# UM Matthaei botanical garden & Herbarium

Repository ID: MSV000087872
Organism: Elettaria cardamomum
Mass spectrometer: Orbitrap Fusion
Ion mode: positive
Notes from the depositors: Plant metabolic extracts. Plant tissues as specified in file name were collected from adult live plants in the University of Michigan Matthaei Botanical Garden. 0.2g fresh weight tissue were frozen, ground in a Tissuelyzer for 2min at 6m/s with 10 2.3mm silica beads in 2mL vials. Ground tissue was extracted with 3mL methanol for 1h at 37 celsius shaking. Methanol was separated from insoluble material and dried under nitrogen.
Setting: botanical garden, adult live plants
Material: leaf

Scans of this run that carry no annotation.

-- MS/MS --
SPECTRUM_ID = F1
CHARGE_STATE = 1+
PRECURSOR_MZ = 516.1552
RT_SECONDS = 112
Mass      RA %
===================
82.921    3
101.965   2
161.858   2
174.039   23
185.042   10
194.939   2
203.052   13
334.938   3
334.975   7
335.040   2
365.105   100
491.374   2
494.126   3

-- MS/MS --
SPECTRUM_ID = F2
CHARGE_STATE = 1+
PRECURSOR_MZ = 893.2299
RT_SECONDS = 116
Mass      RA %
===================
82.928    7
127.039   9
139.039   14
153.055   100
163.039   37
193.050   12
271.061   13
273.075   12
289.071   8
297.076   22
299.056   6
301.071   12
315.086   25
334.893   15
334.931   14
409.087   12
451.105   11
630.176   7
732.231   7
746.344   14
852.705   7
875.536   7

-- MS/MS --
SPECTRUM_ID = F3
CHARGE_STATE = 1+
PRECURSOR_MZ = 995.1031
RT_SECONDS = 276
Mass      RA %
===================
75.055    3
139.921   5
229.249   4
300.906   4
303.050   5
340.410   4
340.999   8
359.009   11
376.973   7
377.018   87
395.031   21
419.032   8
426.997   4
437.012   4
445.008   5
455.026   6
457.011   6
475.016   8
643.040   81
661.051   100
684.064   6

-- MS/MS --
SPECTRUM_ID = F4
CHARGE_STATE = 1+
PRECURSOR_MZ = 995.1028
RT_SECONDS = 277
Mass      RA %
===================
266.726   6
303.050   9
359.007   13
371.199   6
377.017   82
395.029   21
420.433   7
444.657   6
475.017   7
521.149   7
643.039   100
661.049   91
746.475   8
747.736   7

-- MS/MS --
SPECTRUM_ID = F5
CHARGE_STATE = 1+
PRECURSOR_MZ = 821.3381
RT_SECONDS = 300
Mass      RA %
===================
97.104    6
137.060   96
163.076   10
167.070   23
175.075   100
177.091   9
179.071   8
180.100   6
181.987   6
205.085   27
223.097   8
273.111   6
304.295   6
409.164   7

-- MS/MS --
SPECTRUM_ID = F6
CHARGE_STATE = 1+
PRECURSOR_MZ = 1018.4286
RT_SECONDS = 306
Mass      RA %
===================
137.060   41
163.039   9
167.071   40
175.076   33
177.054   7
177.091   6
187.075   20
191.070   16
193.086   100
195.065   10
203.070   20
205.086   21
222.179   7
235.097   8
335.878   7
339.121   8
365.139   15
371.149   9
380.898   6
383.149   18
401.160   13
599.939   7

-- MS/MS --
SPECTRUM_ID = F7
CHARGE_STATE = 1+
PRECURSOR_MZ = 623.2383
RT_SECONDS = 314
Mass      RA %
===================
71.976    3
158.997   4
173.012   11
191.023   5
201.008   4
219.017   5
244.997   5
334.800   4
334.836   10
334.894   5
339.164   5
357.174   38
375.184   100
393.195   48
398.197   4
417.196   37
423.353   3
459.206   77
537.234   14
579.251   8

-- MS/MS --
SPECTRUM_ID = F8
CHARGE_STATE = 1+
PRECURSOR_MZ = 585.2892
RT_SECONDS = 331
Mass      RA %
===================
82.942    3
118.102   3
150.833   4
190.866   4
214.161   4
334.858   12
386.286   4
423.368   4
585.285   100

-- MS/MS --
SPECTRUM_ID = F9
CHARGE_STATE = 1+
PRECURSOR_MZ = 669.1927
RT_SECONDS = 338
Mass      RA %
===================
59.937    6
73.045    5
162.810   6
244.997   9
311.123   8
317.127   22
334.871   14
334.919   27
335.139   54
359.138   60
377.149   100
383.899   7
403.126   43
419.157   27
421.138   21
643.096   7
664.446   8

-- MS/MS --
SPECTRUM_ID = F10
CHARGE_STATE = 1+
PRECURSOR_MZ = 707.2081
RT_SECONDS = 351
Mass      RA %
===================
54.055    3
121.937   3
140.948   3
173.012   6
197.021   3
201.007   5
219.018   4
244.997   9
259.189   4
261.028   4
323.029   6
334.918   5
334.953   13
335.013   5
355.143   60
373.153   30
397.154   100
407.047   4
415.165   41
441.143   54
497.364   4
689.405   4

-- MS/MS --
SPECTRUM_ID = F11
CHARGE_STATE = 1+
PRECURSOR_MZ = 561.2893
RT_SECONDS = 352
Mass      RA %
===================
58.087    5
73.971    6
82.944    6
152.929   5
163.039   7
334.911   12
334.954   22
487.215   13
561.289   100

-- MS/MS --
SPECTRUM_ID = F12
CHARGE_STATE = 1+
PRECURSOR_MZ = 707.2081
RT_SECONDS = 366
Mass      RA %
===================
158.997   4
173.012   13
191.022   4
201.007   8
219.017   8
233.034   3
244.997   17
261.028   5
263.007   2
305.018   3
323.029   5
329.020   2
347.031   2
355.143   58
373.154   26
390.328   2
397.154   100
415.164   12
441.143   31
499.261   2
544.442   2
619.754   2

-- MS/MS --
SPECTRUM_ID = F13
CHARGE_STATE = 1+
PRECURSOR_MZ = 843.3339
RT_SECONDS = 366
Mass      RA %
===================
65.959    3
67.916    3
81.071    5
136.917   3
166.861   3
173.013   6
177.006   3
191.023   4
201.007   5
219.018   11
244.998   9
334.978   8
335.016   5
355.143   71
373.154   36
397.154   100
415.164   11
441.144   35
573.206   4
746.367   6

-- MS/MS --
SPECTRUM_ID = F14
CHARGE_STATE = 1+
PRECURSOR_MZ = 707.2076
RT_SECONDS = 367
Mass      RA %
===================
158.997   3
173.012   11
177.008   3
191.023   6
201.007   6
219.018   8
244.996   16
261.028   4
263.007   3
287.007   3
305.019   4
323.030   5
329.017   2
349.686   3
355.143   53
355.184   4
373.153   29
397.153   100
415.164   15
441.143   33
457.174   2
511.062   3

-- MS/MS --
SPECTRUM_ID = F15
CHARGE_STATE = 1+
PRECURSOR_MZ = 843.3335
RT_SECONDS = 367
Mass      RA %
===================
62.912    5
64.080    5
73.080    5
160.056   6
161.831   6
173.013   8
198.236   5
244.996   10
260.120   6
266.942   6
355.142   63
373.154   25
395.977   6
397.154   100
415.166   14
441.142   39
478.999   7

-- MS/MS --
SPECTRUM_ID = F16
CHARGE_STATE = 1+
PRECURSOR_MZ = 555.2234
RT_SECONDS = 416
Mass      RA %
===================
82.943    4
231.029   39
261.112   5
265.044   4
287.091   26
290.946   4
315.361   4
319.377   4
335.020   8
335.060   11
335.134   5
383.076   41
403.175   100
439.140   16
555.223   51

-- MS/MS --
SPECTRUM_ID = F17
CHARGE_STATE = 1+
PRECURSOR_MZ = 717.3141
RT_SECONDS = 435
Mass      RA %
===================
103.974   5
334.721   5
376.733   7
380.783   5
643.245   16
644.248   12
699.305   9
717.312   100

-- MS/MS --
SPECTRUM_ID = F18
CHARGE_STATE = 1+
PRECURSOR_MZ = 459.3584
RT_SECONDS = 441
Mass      RA %
===================
82.911    2
82.916    2
83.086    2
84.081    12
89.060    2
130.086   2
153.104   2
189.164   2
254.164   5
295.994   2
332.681   2
334.984   3
335.019   4
335.055   2
381.292   7
427.294   54
459.360   100

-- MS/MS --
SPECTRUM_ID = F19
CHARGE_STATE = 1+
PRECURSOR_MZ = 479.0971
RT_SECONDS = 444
Mass      RA %
===================
53.996    1
62.890    1
73.029    1
85.029    2
121.101   1
191.180   1
279.262   1
280.140   1
293.044   1
303.050   28
303.085   2
370.085   1
402.056   12
436.692   1
453.753   1
479.096   100

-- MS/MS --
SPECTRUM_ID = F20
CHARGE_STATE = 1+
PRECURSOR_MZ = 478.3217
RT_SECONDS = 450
Mass      RA %
===================
95.086    1
135.081   9
136.084   4
142.865   1
173.096   4
174.100   3
191.179   6
192.183   5
209.117   26
210.121   23
220.042   1
253.301   1
310.211   1
337.268   2
342.176   2
358.202   1
386.242   2
428.300   2
429.249   1
437.193   1
460.274   1
478.322   100

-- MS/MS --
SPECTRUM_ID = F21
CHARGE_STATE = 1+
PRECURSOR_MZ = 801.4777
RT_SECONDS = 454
Mass      RA %
===================
63.917    6
77.102    6
82.911    9
82.917    8
127.885   8
184.074   9
477.212   9
505.239   13
519.291   50
523.252   13
546.547   7
591.313   11
673.384   9
675.375   33
713.430   8
715.404   25
746.194   13
755.433   100
783.465   10

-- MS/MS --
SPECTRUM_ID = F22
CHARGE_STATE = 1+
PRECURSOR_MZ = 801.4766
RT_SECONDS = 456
Mass      RA %
===================
55.985    5
129.053   7
184.074   14
334.942   8
421.189   7
477.210   13
505.242   11
519.291   49
523.249   18
591.315   8
675.374   44
715.402   65
746.226   8
755.434   100
783.457   18
801.483   20

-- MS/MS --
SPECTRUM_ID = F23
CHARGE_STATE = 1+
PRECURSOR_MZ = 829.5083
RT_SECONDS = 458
Mass      RA %
===================
172.074   3
184.074   6
198.144   3
251.718   3
305.143   3
333.204   8
505.249   4
519.294   35
551.282   17
591.318   6
603.304   3
633.366   4
661.396   5
701.426   10
703.402   28
741.450   5
742.460   5
743.432   20
759.467   4
783.466   41
811.495   7
829.507   100

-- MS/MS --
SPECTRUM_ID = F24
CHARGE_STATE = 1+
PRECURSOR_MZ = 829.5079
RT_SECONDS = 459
Mass      RA %
===================
138.857   3
152.199   3
184.074   11
275.902   3
333.204   8
427.372   3
519.295   37
551.285   20
591.313   3
615.295   4
661.393   4
662.130   4
699.241   3
701.425   6
703.410   14
728.656   3
741.452   6
743.436   8
783.464   43
787.549   3
811.492   5
829.506   100

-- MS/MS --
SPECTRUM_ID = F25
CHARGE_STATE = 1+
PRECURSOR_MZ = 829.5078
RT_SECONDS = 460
Mass      RA %
===================
71.034    3
184.074   11
333.204   3
505.246   7
515.453   4
519.293   28
533.276   5
551.283   12
703.409   25
743.432   8
783.465   47
829.507   100

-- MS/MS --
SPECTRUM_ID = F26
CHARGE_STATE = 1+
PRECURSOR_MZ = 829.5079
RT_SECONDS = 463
Mass      RA %
===================
147.971   4
155.043   4
184.074   21
192.041   4
243.294   4
275.163   5
385.336   4
425.178   8
506.272   5
519.295   28
536.160   5
551.283   18
659.584   5
703.402   100
747.685   5
783.474   23
811.488   8
829.507   72

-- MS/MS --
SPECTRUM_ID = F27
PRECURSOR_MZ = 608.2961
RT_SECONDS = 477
Mass      RA %
===================
448.225   1
452.221   1
460.225   1
475.213   4
476.221   1
477.228   1
492.253   1
502.236   1
503.245   6
512.949   3
521.261   3
530.961   1
535.233   1
536.242   3
544.974   1
548.243   11
549.250   18
558.993   1
576.242   1
593.239   1
608.295   100

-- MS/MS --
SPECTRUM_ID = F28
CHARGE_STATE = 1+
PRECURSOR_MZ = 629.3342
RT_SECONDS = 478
Mass      RA %
===================
81.071    3
95.086    3
109.102   2
219.174   5
239.118   2
253.133   6
275.201   3
331.167   4
337.275   4
346.192   100
347.196   4
390.181   44
433.254   9
511.270   20
513.250   3
528.271   5
554.250   4
555.261   32
572.258   2
585.343   28
611.470   3
629.341   8

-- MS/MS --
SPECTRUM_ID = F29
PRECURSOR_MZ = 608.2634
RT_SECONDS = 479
Mass      RA %
===================
420.232   2
448.225   6
452.221   5
460.227   2
475.213   23
476.219   3
477.227   8
492.253   7
502.237   7
503.245   36
517.221   2
518.233   2
521.261   19
535.234   7
536.242   19
547.239   2
548.240   50
549.250   100
558.227   2
576.238   5
591.261   2
593.237   3

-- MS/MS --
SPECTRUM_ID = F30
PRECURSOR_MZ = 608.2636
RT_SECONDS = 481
Mass      RA %
===================
448.226   5
452.221   5
460.226   2
475.213   21
476.220   2
477.228   9
492.253   7
502.237   7
503.245   34
517.226   2
518.230   2
521.261   18
530.233   1
535.235   8
536.242   17
547.229   2
548.240   51
549.250   100
558.222   2
576.234   4
591.261   2
593.241   3

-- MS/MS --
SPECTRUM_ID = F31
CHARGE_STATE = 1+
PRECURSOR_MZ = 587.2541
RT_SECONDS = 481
Mass      RA %
===================
81.071    2
95.086    1
98.985    89
116.995   2
121.101   1
133.065   2
135.081   18
145.101   2
155.047   17
159.117   1
161.096   4
173.097   3
183.057   4
191.107   4
211.110   8
227.083   100
257.190   1
275.200   1
305.116   1
311.258   2
313.273   1
361.178   3

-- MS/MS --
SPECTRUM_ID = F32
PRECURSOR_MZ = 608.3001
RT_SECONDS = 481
Mass      RA %
===================
448.227   2
452.220   2
460.224   1
474.242   1
475.213   8
476.218   1
477.227   3
492.253   2
502.237   2
503.245   11
518.233   1
521.260   7
531.242   1
535.234   3
536.242   6
547.228   1
548.240   17
549.250   32
576.239   1
591.260   1
593.238   1
608.294   100

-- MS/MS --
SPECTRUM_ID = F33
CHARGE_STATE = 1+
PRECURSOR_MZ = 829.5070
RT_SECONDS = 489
Mass      RA %
===================
184.073   15
333.152   19
445.260   5
461.252   5
463.265   5
519.291   5
537.266   4
591.314   11
633.362   5
661.393   7
701.423   17
703.403   100
713.417   6
741.453   13
742.462   9
743.433   69
753.447   4
759.461   7
771.472   7
783.465   65
811.492   21
829.510   43

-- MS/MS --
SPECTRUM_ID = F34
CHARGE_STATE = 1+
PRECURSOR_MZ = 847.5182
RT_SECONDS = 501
Mass      RA %
===================
62.053    1
67.055    1
73.904    1
95.086    1
97.028    1
109.063   1
184.073   1
273.805   1
305.342   1
351.213   5
452.891   1
519.293   18
569.292   13
667.632   2
670.515   2
746.303   2
762.456   1
847.517   100

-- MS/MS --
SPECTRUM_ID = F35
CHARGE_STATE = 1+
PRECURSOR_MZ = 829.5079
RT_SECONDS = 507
Mass      RA %
===================
85.029    6
184.073   16
201.038   7
371.168   12
373.110   7
425.215   10
497.240   8
519.292   47
533.273   12
535.287   28
591.314   21
633.362   10
647.378   19
661.391   9
701.426   17
702.431   21
719.427   9
731.427   7
743.433   31
747.517   15
811.489   23
829.505   100
